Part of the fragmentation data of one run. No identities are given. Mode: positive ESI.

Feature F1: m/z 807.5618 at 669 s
(118.090) 9
(131.032) 11
(156.145) 9
(180.109) 11
(203.132) 10
(223.149) 10
(226.952) 12
(243.952) 13
(313.696) 12
(363.917) 11
(404.894) 9
(409.217) 13
(413.337) 10
(450.276) 9
(459.016) 10
(472.959) 11
(477.326) 11
(495.176) 9
(505.273) 11
(506.346) 9
(523.364) 13
(585.464) 10
(619.416) 9
(622.369) 10
(624.150) 13
(637.432) 10
(647.473) 13
(666.451) 14
(678.452) 12
(730.417) 9
(735.443) 9
(736.513) 10
(737.450) 10
(805.518) 22
(805.719) 9
(807.557) 100

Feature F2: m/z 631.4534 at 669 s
(87.044) 9
(123.076) 8
(157.082) 9
(158.023) 7
(158.964) 10
(162.054) 9
(176.029) 8
(193.118) 9
(195.062) 7
(200.956) 8
(201.964) 9
(213.077) 7
(214.079) 8
(219.194) 10
(261.200) 10
(275.920) 8
(310.178) 8
(313.918) 8
(323.221) 11
(362.916) 10
(391.281) 9
(403.278) 21
(409.282) 8
(411.283) 12
(417.295) 22
(419.300) 13
(428.270) 8
(435.308) 9
(436.301) 9
(447.307) 13
(457.306) 8
(507.537) 9
(523.278) 8
(585.383) 9
(629.446) 8
(631.454) 100

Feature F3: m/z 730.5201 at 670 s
(107.087) 8
(119.082) 9
(143.111) 8
(175.191) 8
(218.928) 10
(227.947) 8
(250.143) 8
(254.109) 8
(260.169) 14
(274.179) 8
(283.262) 9
(294.131) 56
(295.135) 19
(296.146) 9
(312.184) 8
(320.859) 8
(321.204) 12
(321.693) 8
(325.139) 10
(391.281) 25
(392.276) 13
(394.997) 10
(411.032) 8
(459.314) 8
(477.243) 8
(477.318) 26
(477.417) 8
(478.322) 12
(496.326) 8
(513.956) 8
(576.760) 8
(591.541) 16
(688.379) 8
(728.496) 9
(728.963) 12
(730.519) 100

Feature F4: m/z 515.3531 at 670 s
(107.967) 14
(119.086) 14
(137.057) 12
(156.953) 11
(158.961) 12
(161.020) 21
(168.004) 22
(172.980) 16
(175.034) 17
(176.068) 19
(184.893) 10
(186.903) 14
(198.996) 11
(255.057) 10
(256.260) 11
(260.165) 9
(283.232) 10
(286.850) 10
(287.009) 10
(289.242) 12
(336.808) 12
(337.806) 10
(371.222) 10
(375.135) 12
(397.804) 12
(398.986) 10
(411.895) 9
(444.447) 15
(446.970) 10
(470.298) 10
(496.281) 12
(512.496) 10
(513.347) 10
(513.418) 12
(513.513) 10
(515.354) 100

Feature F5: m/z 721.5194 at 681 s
(172.066) 7
(175.030) 7
(229.142) 7
(231.196) 7
(250.232) 6
(272.985) 6
(274.186) 10
(282.112) 8
(290.140) 7
(308.150) 9
(313.280) 7
(342.275) 6
(363.248) 8
(364.246) 6
(381.261) 12
(409.296) 7
(446.282) 6
(453.171) 7
(461.442) 6
(491.337) 9
(497.294) 14
(504.749) 7
(506.356) 7
(523.361) 8
(533.373) 11
(533.500) 6
(534.373) 7
(534.403) 10
(551.390) 20
(563.370) 6
(577.522) 20
(578.526) 8
(677.434) 6
(719.445) 13
(719.504) 24
(721.519) 100

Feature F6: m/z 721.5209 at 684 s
(119.093) 9
(158.018) 9
(175.039) 8
(213.951) 7
(226.946) 8
(243.179) 8
(243.939) 10
(274.191) 7
(286.184) 9
(288.195) 7
(308.152) 8
(335.216) 9
(353.234) 9
(381.262) 15
(391.284) 8
(395.322) 9
(409.291) 16
(422.281) 7
(431.022) 7
(434.993) 7
(459.079) 7
(495.324) 7
(505.350) 10
(523.359) 9
(523.423) 12
(531.364) 8
(533.382) 34
(559.389) 15
(561.411) 8
(565.298) 7
(577.517) 10
(578.511) 8
(579.428) 13
(656.484) 8
(719.505) 45
(721.518) 100

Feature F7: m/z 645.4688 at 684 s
(87.040) 18
(90.973) 21
(99.996) 21
(121.066) 21
(122.059) 18
(133.090) 18
(134.018) 20
(135.006) 24
(158.966) 20
(165.085) 22
(176.045) 18
(208.192) 22
(211.061) 55
(212.063) 17
(216.915) 30
(216.939) 20
(226.955) 21
(227.965) 22
(275.204) 21
(286.938) 19
(326.808) 21
(362.984) 26
(380.243) 18
(385.334) 23
(431.310) 61
(432.310) 22
(461.322) 18
(462.330) 35
(474.302) 21
(475.303) 30
(475.399) 19
(477.304) 21
(537.334) 20
(587.421) 29
(643.620) 18
(645.468) 100

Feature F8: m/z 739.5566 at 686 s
(135.005) 17
(152.114) 15
(157.119) 15
(164.008) 15
(176.068) 15
(196.046) 15
(234.147) 21
(246.146) 14
(249.226) 15
(263.126) 14
(264.124) 14
(268.126) 17
(288.199) 26
(288.255) 17
(289.205) 16
(300.210) 16
(308.144) 32
(342.053) 14
(365.278) 17
(391.282) 36
(412.257) 15
(433.940) 15
(443.986) 15
(491.174) 15
(514.360) 17
(575.425) 55
(576.437) 32
(576.540) 20
(627.445) 14
(630.416) 14
(632.412) 16
(735.496) 21
(736.468) 47
(737.467) 14
(737.597) 15
(739.557) 100

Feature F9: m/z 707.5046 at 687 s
(158.966) 10
(169.046) 9
(186.130) 13
(203.134) 8
(215.150) 9
(216.922) 8
(232.910) 10
(260.163) 42
(261.167) 16
(262.176) 10
(288.127) 9
(319.201) 8
(321.202) 10
(337.108) 9
(348.748) 8
(349.233) 10
(363.233) 8
(381.262) 12
(421.916) 8
(438.948) 8
(499.288) 8
(519.362) 11
(519.406) 11
(523.353) 9
(524.380) 10
(545.137) 10
(551.399) 10
(568.439) 8
(639.714) 8
(640.992) 9
(649.698) 9
(687.225) 8
(704.449) 11
(705.490) 11
(705.824) 8
(707.503) 100

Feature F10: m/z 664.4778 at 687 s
(90.975) 17
(115.070) 16
(132.991) 16
(136.063) 15
(176.062) 18
(189.171) 16
(193.117) 16
(208.071) 16
(225.075) 33
(225.105) 25
(226.946) 30
(243.082) 19
(251.135) 14
(274.185) 17
(290.186) 14
(292.323) 20
(298.212) 19
(306.199) 16
(314.865) 15
(336.937) 16
(337.915) 20
(390.851) 15
(489.383) 14
(495.262) 14
(549.336) 32
(550.329) 27
(551.379) 17
(563.431) 14
(601.442) 50
(602.453) 25
(603.448) 24
(646.904) 17
(660.505) 23
(661.465) 100
(662.466) 91
(664.486) 15

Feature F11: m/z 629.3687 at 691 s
(90.973) 10
(136.118) 12
(158.964) 33
(160.043) 10
(172.982) 12
(175.032) 13
(176.062) 10
(206.894) 13
(227.954) 10
(229.007) 14
(234.954) 12
(243.935) 10
(254.892) 13
(259.970) 10
(261.163) 10
(270.965) 10
(273.225) 11
(302.810) 11
(310.881) 9
(363.294) 10
(371.160) 10
(389.206) 9
(405.288) 9
(463.207) 12
(467.977) 10
(476.014) 11
(495.024) 9
(524.041) 15
(544.371) 9
(560.359) 13
(577.271) 12
(585.404) 12
(585.534) 9
(588.984) 11
(627.206) 12
(629.371) 100

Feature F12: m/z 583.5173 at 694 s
(87.040) 8
(97.067) 8
(122.147) 8
(143.014) 9
(162.044) 7
(175.040) 10
(176.072) 13
(199.157) 7
(216.916) 7
(220.963) 7
(226.946) 10
(242.851) 9
(244.048) 7
(281.132) 8
(282.284) 9
(283.189) 9
(283.286) 7
(296.014) 12
(297.291) 8
(301.190) 10
(302.219) 9
(309.888) 7
(310.879) 9
(330.926) 9
(332.153) 8
(336.923) 11
(364.854) 7
(431.349) 9
(516.999) 10
(518.999) 8
(540.276) 7
(558.739) 9
(571.902) 7
(580.587) 10
(581.872) 7
(583.518) 100

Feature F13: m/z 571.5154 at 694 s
(69.934) 10
(97.101) 6
(120.141) 7
(147.122) 11
(148.033) 8
(158.969) 8
(164.004) 9
(168.146) 8
(173.907) 9
(175.031) 9
(176.064) 15
(177.806) 8
(184.871) 9
(219.179) 9
(256.909) 8
(260.163) 7
(284.294) 7
(285.298) 7
(288.197) 8
(302.016) 8
(302.302) 9
(308.357) 7
(315.205) 8
(320.860) 8
(328.295) 8
(403.227) 8
(417.019) 7
(437.189) 8
(455.476) 8
(515.355) 7
(532.326) 8
(533.188) 7
(541.659) 7
(569.442) 7
(569.565) 8
(571.514) 100

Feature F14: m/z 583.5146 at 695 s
(90.976) 9
(97.061) 10
(135.003) 12
(139.071) 14
(175.033) 11
(175.952) 11
(176.064) 20
(184.892) 11
(199.142) 11
(215.101) 12
(218.044) 10
(218.916) 10
(226.948) 13
(241.949) 14
(242.847) 10
(248.998) 11
(280.269) 12
(282.276) 15
(283.259) 13
(299.310) 13
(300.305) 12
(301.176) 13
(311.018) 10
(316.218) 10
(396.975) 11
(444.292) 10
(461.455) 11
(477.013) 13
(498.316) 11
(517.454) 12
(535.351) 12
(559.348) 10
(559.850) 13
(560.858) 10
(581.889) 13
(583.517) 100

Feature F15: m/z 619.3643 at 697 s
(95.086) 18
(109.114) 11
(133.975) 16
(135.001) 13
(140.066) 13
(157.092) 11
(158.964) 13
(162.049) 13
(181.954) 13
(206.894) 20
(226.951) 11
(239.165) 11
(242.974) 14
(243.942) 11
(260.175) 11
(272.976) 14
(282.146) 11
(321.329) 12
(324.899) 12
(373.259) 13
(390.221) 15
(407.280) 12
(416.974) 11
(427.254) 11
(466.387) 13
(565.369) 14
(573.365) 15
(587.644) 13
(594.895) 13
(603.464) 17
(611.160) 14
(616.586) 31
(617.396) 30
(617.462) 20
(617.558) 16
(619.360) 100

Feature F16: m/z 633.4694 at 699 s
(110.011) 13
(120.078) 12
(132.983) 15
(158.962) 27
(168.110) 17
(176.077) 13
(182.175) 15
(200.125) 15
(204.921) 17
(217.080) 13
(218.914) 13
(226.953) 17
(273.183) 38
(305.244) 13
(321.227) 14
(324.778) 14
(330.207) 16
(352.793) 12
(377.268) 14
(391.258) 12
(405.298) 25
(417.300) 22
(418.295) 13
(421.288) 25
(432.316) 13
(445.323) 23
(450.310) 14
(475.296) 12
(499.379) 18
(521.333) 14
(531.482) 13
(595.861) 13
(630.379) 26
(631.411) 36
(631.510) 16
(633.470) 100

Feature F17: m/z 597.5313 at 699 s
(90.065) 11
(90.975) 5
(92.983) 9
(118.084) 6
(135.001) 7
(150.927) 7
(158.098) 8
(158.962) 15
(162.044) 9
(175.031) 6
(197.980) 10
(226.877) 7
(226.949) 13
(228.917) 6
(244.844) 6
(271.267) 9
(272.211) 7
(282.277) 8
(284.267) 6
(289.879) 7
(294.947) 10
(313.327) 14
(327.071) 8
(327.830) 9
(338.359) 6
(342.283) 6
(343.218) 6
(359.976) 6
(371.319) 5
(377.025) 6
(391.277) 7
(399.213) 6
(417.352) 6
(504.451) 6
(537.383) 6
(597.533) 100

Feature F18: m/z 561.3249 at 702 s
(127.035) 9
(130.085) 12
(175.078) 14
(203.015) 15
(231.091) 12
(280.262) 10
(282.272) 12
(299.970) 10
(306.267) 5
(308.300) 8
(309.338) 8
(310.313) 12
(311.313) 20
(323.303) 11
(325.320) 24
(326.334) 10
(346.225) 16
(370.307) 9
(439.399) 8
(458.279) 12
(459.284) 14
(501.401) 13
(515.324) 25
(516.314) 11
(518.327) 12
(541.028) 12
(545.481) 7
(557.497) 11
(558.488) 12
(558.930) 9
(559.382) 50
(559.517) 17
(559.621) 11
(561.322) 100

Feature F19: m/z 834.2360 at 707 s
(143.073) 18
(147.064) 16
(161.021) 14
(167.050) 18
(195.940) 15
(221.083) 43
(222.081) 22
(225.062) 16
(239.093) 23
(255.886) 17
(266.991) 14
(268.996) 14
(281.054) 23
(282.056) 14
(295.106) 21
(299.058) 63
(300.059) 14
(300.121) 16
(313.108) 14
(354.882) 15
(355.066) 100
(356.072) 77
(357.067) 20
(359.007) 15
(359.037) 16
(369.120) 25
(401.978) 14
(416.033) 17
(429.093) 43
(430.090) 34
(431.084) 18
(489.060) 15
(491.060) 19
(503.105) 27
(505.113) 19
(506.101) 15

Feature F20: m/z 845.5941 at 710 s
(83.044) 10
(87.042) 8
(102.990) 9
(119.997) 6
(138.860) 7
(174.949) 9
(203.132) 7
(205.792) 10
(225.740) 9
(229.146) 9
(234.208) 7
(258.146) 7
(258.191) 9
(260.164) 100
(261.167) 16
(283.262) 8
(294.138) 8
(320.870) 8
(323.300) 6
(332.946) 6
(564.216) 7
(587.449) 10
(608.430) 7
(609.416) 7
(665.205) 6
(676.388) 6
(677.469) 6
(706.697) 8
(734.024) 6
(761.003) 9
(778.531) 6
(784.600) 6
(843.542) 13
(843.606) 10
(843.754) 8
(844.055) 7

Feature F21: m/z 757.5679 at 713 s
(135.003) 9
(148.956) 9
(164.924) 9
(175.031) 9
(184.077) 22
(186.892) 8
(202.048) 10
(216.924) 9
(226.942) 9
(243.942) 9
(244.029) 11
(252.881) 10
(282.965) 10
(300.218) 10
(342.919) 13
(352.904) 9
(417.941) 10
(420.786) 10
(420.880) 12
(423.752) 14
(427.308) 9
(431.252) 10
(432.233) 9
(499.365) 10
(519.306) 9
(528.415) 10
(533.315) 9
(543.359) 9
(555.974) 10
(559.499) 11
(586.994) 9
(711.520) 12
(738.302) 11
(754.509) 10
(755.539) 9
(757.570) 100

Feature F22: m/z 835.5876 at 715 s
(81.069) 17
(115.073) 12
(149.051) 12
(158.967) 13
(203.127) 12
(221.085) 13
(239.092) 12
(247.117) 15
(247.158) 13
(300.061) 16
(303.071) 13
(306.998) 20
(312.051) 12
(355.075) 40
(356.073) 26
(357.072) 15
(358.063) 12
(362.853) 14
(370.114) 12
(371.231) 15
(377.289) 18
(431.091) 23
(432.069) 13
(566.904) 13
(575.265) 17
(597.387) 20
(617.865) 13
(629.068) 13
(653.022) 12
(660.321) 16
(685.438) 13
(700.709) 12
(779.562) 14
(817.324) 14
(832.244) 25
(835.588) 100

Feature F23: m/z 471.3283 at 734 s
(107.085) 12
(138.907) 10
(140.839) 8
(168.982) 9
(175.031) 17
(176.063) 9
(176.090) 7
(184.892) 11
(199.243) 11
(205.108) 9
(216.921) 6
(218.911) 7
(268.814) 7
(268.999) 8
(270.969) 16
(295.165) 11
(301.894) 9
(302.011) 7
(304.986) 9
(362.806) 11
(363.783) 10
(368.981) 9
(371.161) 13
(379.240) 11
(403.218) 10
(405.221) 8
(415.311) 7
(425.276) 9
(425.329) 7
(426.342) 7
(427.262) 12
(429.014) 10
(430.143) 8
(456.459) 13
(469.383) 27
(471.328) 100

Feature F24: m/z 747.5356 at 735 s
(89.062) 13
(135.000) 14
(216.923) 12
(222.197) 11
(226.950) 18
(256.269) 12
(270.002) 12
(312.009) 11
(325.965) 12
(350.236) 11
(353.241) 11
(373.083) 14
(377.268) 13
(382.254) 12
(396.937) 11
(403.862) 12
(413.055) 11
(417.300) 11
(418.413) 12
(435.774) 12
(488.976) 14
(490.256) 12
(520.363) 13
(521.942) 17
(555.365) 11
(560.408) 11
(578.979) 15
(659.303) 11
(665.202) 14
(679.008) 14
(690.447) 13
(709.357) 11
(745.513) 11
(745.573) 13
(745.595) 11
(747.542) 100

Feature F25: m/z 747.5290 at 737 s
(83.928) 15
(141.126) 14
(157.123) 14
(158.122) 14
(158.960) 16
(175.035) 12
(175.127) 12
(184.886) 12
(219.159) 16
(226.955) 25
(242.282) 12
(244.938) 15
(270.967) 14
(300.202) 12
(335.054) 12
(349.224) 24
(363.241) 11
(383.114) 12
(391.274) 11
(432.870) 12
(446.992) 14
(463.974) 15
(475.387) 14
(478.839) 14
(520.371) 13
(533.380) 19
(550.797) 13
(560.389) 19
(561.872) 13
(563.392) 14
(586.536) 12
(607.387) 14
(656.930) 12
(681.148) 12
(706.986) 14
(747.539) 100

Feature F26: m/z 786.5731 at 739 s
(104.065) 12
(159.136) 10
(176.064) 17
(194.996) 10
(198.964) 10
(203.127) 12
(208.891) 13
(214.141) 12
(230.983) 14
(270.865) 10
(301.004) 13
(301.206) 10
(310.834) 10
(342.997) 14
(407.305) 13
(447.887) 12
(463.781) 10
(466.998) 15
(481.875) 10
(562.036) 10
(564.362) 11
(579.844) 11
(583.032) 10
(653.876) 15
(660.976) 14
(672.442) 10
(675.450) 11
(728.996) 11
(739.430) 12
(742.423) 10
(746.996) 12
(770.487) 12
(784.564) 15
(784.856) 11
(785.045) 11
(786.575) 100

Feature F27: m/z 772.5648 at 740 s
(70.982) 12
(124.085) 11
(136.013) 12
(158.965) 10
(175.145) 13
(176.066) 10
(194.135) 13
(195.003) 13
(216.917) 10
(217.925) 12
(221.082) 12
(226.954) 12
(242.298) 12
(243.937) 13
(321.202) 11
(322.207) 12
(323.208) 11
(335.214) 16
(391.281) 28
(407.233) 10
(412.768) 10
(429.271) 12
(519.366) 13
(575.418) 17
(576.547) 12
(579.515) 14
(612.843) 13
(614.828) 10
(619.614) 12
(715.051) 10
(719.555) 11
(731.437) 11
(732.480) 11
(768.596) 12
(769.931) 11
(772.562) 100

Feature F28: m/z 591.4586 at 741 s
(158.964) 16
(162.047) 17
(163.002) 15
(167.068) 14
(175.037) 33
(176.061) 32
(184.886) 18
(215.054) 18
(216.927) 26
(218.920) 16
(226.951) 20
(242.290) 19
(256.943) 16
(260.169) 15
(283.254) 16
(308.294) 14
(312.862) 14
(325.317) 27
(325.355) 16
(326.320) 16
(335.224) 14
(336.215) 14
(338.329) 16
(339.914) 15
(354.370) 16
(363.246) 15
(387.073) 18
(421.326) 37
(422.328) 19
(448.232) 16
(528.460) 16
(588.555) 14
(588.888) 18
(589.555) 26
(589.598) 16
(591.460) 100

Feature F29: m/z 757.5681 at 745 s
(122.103) 7
(124.086) 9
(132.992) 9
(154.057) 7
(158.965) 7
(195.009) 7
(203.129) 8
(210.055) 9
(213.103) 7
(216.920) 17
(226.948) 9
(239.098) 7
(241.060) 7
(275.897) 8
(286.171) 8
(321.109) 7
(352.891) 8
(384.941) 7
(403.255) 8
(413.834) 7
(415.206) 8
(416.909) 7
(429.287) 8
(467.320) 10
(481.985) 8
(556.002) 8
(561.024) 8
(564.517) 7
(575.397) 7
(587.539) 8
(600.412) 9
(619.535) 13
(628.433) 8
(646.436) 9
(700.434) 10
(757.568) 100

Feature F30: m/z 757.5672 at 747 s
(45.942) 6
(115.072) 8
(162.016) 7
(195.001) 9
(200.958) 13
(203.129) 7
(226.949) 19
(227.077) 7
(248.863) 6
(252.956) 7
(281.171) 9
(282.085) 6
(286.177) 6
(311.008) 6
(315.208) 10
(331.844) 6
(352.886) 10
(368.080) 6
(378.871) 6
(383.019) 7
(388.164) 6
(409.912) 8
(432.235) 7
(433.289) 7
(449.330) 8
(507.137) 6
(515.303) 7
(516.374) 6
(539.314) 6
(583.446) 7
(645.444) 14
(691.518) 13
(698.949) 8
(701.379) 6
(729.968) 6
(757.571) 100

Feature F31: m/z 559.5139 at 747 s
(89.103) 11
(90.975) 13
(120.987) 11
(135.004) 10
(158.018) 10
(158.960) 18
(176.066) 14
(209.116) 11
(216.925) 9
(218.047) 7
(218.922) 11
(221.007) 11
(226.951) 29
(228.054) 11
(230.985) 9
(232.028) 11
(271.181) 8
(287.982) 8
(298.031) 9
(299.171) 9
(313.196) 8
(314.312) 10
(337.119) 11
(379.193) 8
(381.177) 8
(397.228) 9
(458.295) 10
(492.991) 8
(515.317) 28
(515.364) 8
(516.324) 14
(517.264) 11
(525.329) 8
(530.976) 12
(533.012) 10
(559.512) 100

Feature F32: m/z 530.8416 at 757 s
(90.979) 13
(91.975) 11
(96.921) 12
(135.002) 13
(158.021) 12
(158.967) 38
(159.966) 14
(162.045) 13
(171.052) 10
(179.066) 10
(198.017) 15
(198.151) 10
(201.126) 16
(210.113) 16
(226.951) 100
(226.982) 11
(242.214) 13
(260.170) 10
(262.143) 13
(263.061) 11
(269.990) 10
(270.970) 10
(271.108) 11
(274.180) 11
(284.815) 14
(304.981) 16
(306.890) 13
(312.037) 11
(318.983) 13
(330.038) 14
(339.088) 11
(393.176) 11
(457.669) 12
(493.339) 11
(528.431) 11
(530.848) 11

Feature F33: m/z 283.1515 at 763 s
(90.943) 5
(130.062) 7
(146.063) 6
(147.064) 13
(158.093) 7
(158.984) 5
(161.054) 5
(169.050) 7
(172.079) 5
(174.053) 7
(175.061) 33
(176.074) 7
(184.071) 4
(186.054) 100
(186.086) 6
(187.061) 5
(188.069) 9
(189.074) 8
(198.096) 4
(199.072) 8
(200.066) 9
(202.081) 7
(213.106) 4
(214.082) 7
(216.105) 4
(230.870) 7
(269.287) 6
(281.292) 6

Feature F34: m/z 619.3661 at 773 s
(134.025) 12
(158.964) 17
(175.036) 10
(176.066) 11
(178.934) 11
(197.066) 11
(198.865) 11
(208.889) 11
(221.146) 9
(266.839) 9
(278.143) 11
(298.024) 8
(310.297) 13
(336.992) 14
(354.909) 11
(369.042) 10
(371.169) 12
(393.229) 13
(419.747) 15
(421.326) 13
(437.202) 8
(453.127) 13
(537.391) 9
(573.368) 9
(577.324) 10
(578.327) 12
(579.332) 9
(582.374) 16
(609.309) 10
(615.572) 11
(616.490) 13
(616.586) 100
(617.366) 12
(617.475) 24
(617.574) 26
(619.363) 75

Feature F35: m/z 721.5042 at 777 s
(83.085) 5
(109.098) 4
(158.963) 9
(172.110) 4
(185.132) 4
(193.098) 4
(214.154) 4
(302.820) 4
(371.229) 5
(371.413) 5
(385.298) 5
(386.333) 4
(551.326) 8
(552.343) 4
(607.380) 5
(685.435) 100
(685.544) 11
(686.437) 12

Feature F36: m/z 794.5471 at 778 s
(90.977) 23
(124.126) 13
(128.079) 15
(130.100) 15
(130.158) 93
(132.101) 25
(133.105) 17
(136.088) 18
(158.128) 15
(186.903) 14
(216.922) 23
(226.947) 18
(302.211) 14
(362.923) 19
(490.813) 14
(495.269) 46
(537.257) 13
(537.399) 27
(551.038) 16
(551.330) 88
(552.328) 19
(553.326) 14
(594.676) 13
(607.391) 91
(608.396) 68
(609.393) 13
(610.889) 17
(614.950) 17
(628.970) 17
(642.508) 13
(663.452) 100
(663.562) 13
(664.458) 33
(665.445) 17
(727.376) 17
(745.551) 13

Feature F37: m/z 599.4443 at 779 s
(87.029) 13
(112.093) 14
(134.979) 34
(153.102) 10
(158.939) 19
(162.024) 9
(175.000) 12
(181.103) 12
(192.891) 9
(197.018) 10
(200.918) 11
(226.918) 28
(226.948) 13
(230.951) 13
(238.743) 11
(258.916) 12
(259.060) 9
(270.929) 14
(284.761) 16
(299.206) 12
(304.937) 14
(312.278) 13
(362.860) 9
(372.093) 10
(463.119) 10
(486.590) 11
(509.833) 9
(538.312) 13
(539.318) 10
(558.913) 12
(596.410) 14
(596.484) 9
(597.299) 10
(597.390) 21
(597.782) 13
(599.441) 100

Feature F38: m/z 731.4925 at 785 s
(685.435) 7
(686.437) 100
(687.440) 73
(688.446) 17
(689.445) 7

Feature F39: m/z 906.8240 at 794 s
(51.907) 13
(90.979) 10
(124.086) 66
(164.080) 10
(198.974) 13
(203.130) 11
(216.927) 10
(218.916) 10
(226.952) 27
(242.921) 12
(247.166) 100
(249.965) 10
(289.201) 10
(301.117) 12
(305.973) 12
(340.287) 21
(362.927) 36
(362.979) 11
(388.857) 11
(394.882) 10
(394.926) 10
(410.858) 11
(420.887) 10
(427.886) 11
(430.909) 48
(431.818) 13
(505.901) 10
(563.847) 10
(566.833) 10
(566.882) 16
(656.710) 11
(677.804) 11
(768.545) 14
(781.500) 11
(827.667) 10
(830.517) 14

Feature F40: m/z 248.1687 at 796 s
(107.062) 11
(107.893) 8
(117.159) 8
(117.980) 14
(121.073) 9
(121.154) 7
(124.087) 100
(125.090) 15
(131.068) 7
(146.063) 5
(147.064) 9
(148.089) 39
(149.079) 12
(150.085) 10
(164.988) 8
(165.118) 14
(175.061) 18
(176.066) 12
(187.094) 8
(188.073) 9
(190.129) 10
(213.123) 8
(228.232) 10
(231.142) 10

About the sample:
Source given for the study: Homo sapiens
Instrument: maXis
Preparation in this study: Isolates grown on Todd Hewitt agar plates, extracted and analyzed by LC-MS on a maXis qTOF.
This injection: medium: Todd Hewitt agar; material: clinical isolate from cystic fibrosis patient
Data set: CF Strains Todd Hewitt Agar
